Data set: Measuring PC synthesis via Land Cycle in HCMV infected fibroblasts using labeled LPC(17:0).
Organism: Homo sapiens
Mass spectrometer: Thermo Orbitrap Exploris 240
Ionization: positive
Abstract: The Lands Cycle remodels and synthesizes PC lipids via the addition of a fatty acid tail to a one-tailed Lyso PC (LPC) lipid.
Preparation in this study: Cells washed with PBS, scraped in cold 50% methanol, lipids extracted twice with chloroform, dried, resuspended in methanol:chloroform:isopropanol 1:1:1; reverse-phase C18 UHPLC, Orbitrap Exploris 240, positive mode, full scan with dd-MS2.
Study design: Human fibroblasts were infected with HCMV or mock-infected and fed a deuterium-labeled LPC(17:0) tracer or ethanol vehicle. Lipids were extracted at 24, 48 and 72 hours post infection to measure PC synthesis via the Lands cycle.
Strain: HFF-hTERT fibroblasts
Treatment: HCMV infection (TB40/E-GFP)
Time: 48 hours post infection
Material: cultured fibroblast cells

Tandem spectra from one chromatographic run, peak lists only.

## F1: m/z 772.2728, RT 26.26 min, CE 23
Peak	ProductMz	height
1	202.0659	100
2	228.9573	67
3	443.2249	61
4	467.7498	63
5	596.5880	55

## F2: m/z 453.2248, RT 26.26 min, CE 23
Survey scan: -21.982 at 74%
Peak	ProductMz	height
1	117.9465	17
2	166.1113	17
3	172.0543	16
4	194.0685	19
5	224.9768	17
6	325.0133	22
7	453.2249	100

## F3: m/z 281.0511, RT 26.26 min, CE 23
Peak	ProductMz	height
1	82.1058	25
2	88.9784	30
3	217.1584	24
4	228.9692	25
5	230.1071	23
6	230.9505	22
7	239.0452	27
8	255.9195	24
9	281.0508	100

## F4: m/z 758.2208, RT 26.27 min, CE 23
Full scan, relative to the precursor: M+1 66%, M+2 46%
Peak	ProductMz	height
1	79.9555	5
2	103.0074	6
3	140.8370	5
4	149.0446	8
5	167.0550	8
6	202.0888	12
7	221.0851	16
8	225.0421	6
9	239.0953	18
10	281.0510	34
11	295.1034	7
12	299.0616	100
13	330.2053	5
14	341.0177	8
15	355.0698	49
16	359.0280	38
17	372.0800	5
18	404.3123	5
19	415.0377	42
20	429.0886	67
21	503.1064	59
22	758.2177	7

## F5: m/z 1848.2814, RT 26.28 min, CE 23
Peak	ProductMz	height
1	168.0251	53
2	228.9612	100
3	314.0049	66
4	428.9912	49
5	597.9694	61
6	598.9061	50
7	727.5706	61
8	737.1854	58
9	863.5133	63
10	1103.5112	63
11	1117.6713	55
12	1250.2531	64

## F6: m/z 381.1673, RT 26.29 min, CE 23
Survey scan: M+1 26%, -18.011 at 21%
Peak	ProductMz	height
1	138.1156	5
2	182.0770	4
3	202.0658	7
4	203.1304	5
5	228.9582	5
6	228.9708	5
7	239.1991	4
8	381.1670	100

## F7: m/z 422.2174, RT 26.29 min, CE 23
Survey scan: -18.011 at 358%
Peak	ProductMz	height
1	112.9719	51
2	131.8813	49
3	147.9921	40
4	165.1314	43
5	228.9615	100
6	228.9746	49

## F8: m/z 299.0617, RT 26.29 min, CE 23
Peak	ProductMz	height
1	56.9526	43
2	77.0115	39
3	84.0968	35
4	112.0808	36
5	225.1269	100
6	228.9700	41
7	292.1818	39

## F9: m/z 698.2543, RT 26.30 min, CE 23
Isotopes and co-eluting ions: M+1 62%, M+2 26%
Peak	ProductMz	height
1	94.9806	43
2	129.1675	45
3	189.8797	39
4	228.9668	49
5	239.0934	48
6	295.1037	42
7	358.1701	51
8	369.1228	100
9	555.1575	50
10	568.3495	41

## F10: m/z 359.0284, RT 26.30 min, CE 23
Peak	ProductMz	height
1	55.0231	48
2	132.1343	46
3	147.9825	51
4	174.2262	50
5	198.2304	47
6	202.0890	100
7	210.7704	50
8	228.9617	90
9	233.2706	48
10	270.3409	52

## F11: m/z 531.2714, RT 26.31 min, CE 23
Peak	ProductMz	height
1	65.9336	13
2	85.9679	14
3	151.8520	13
4	166.0952	13
5	228.9671	15
6	437.8076	13
7	531.2703	100

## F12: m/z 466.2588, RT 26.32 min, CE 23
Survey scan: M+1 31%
Peak	ProductMz	height
1	157.9052	47
2	228.9657	100
3	344.3253	36
4	370.0633	34
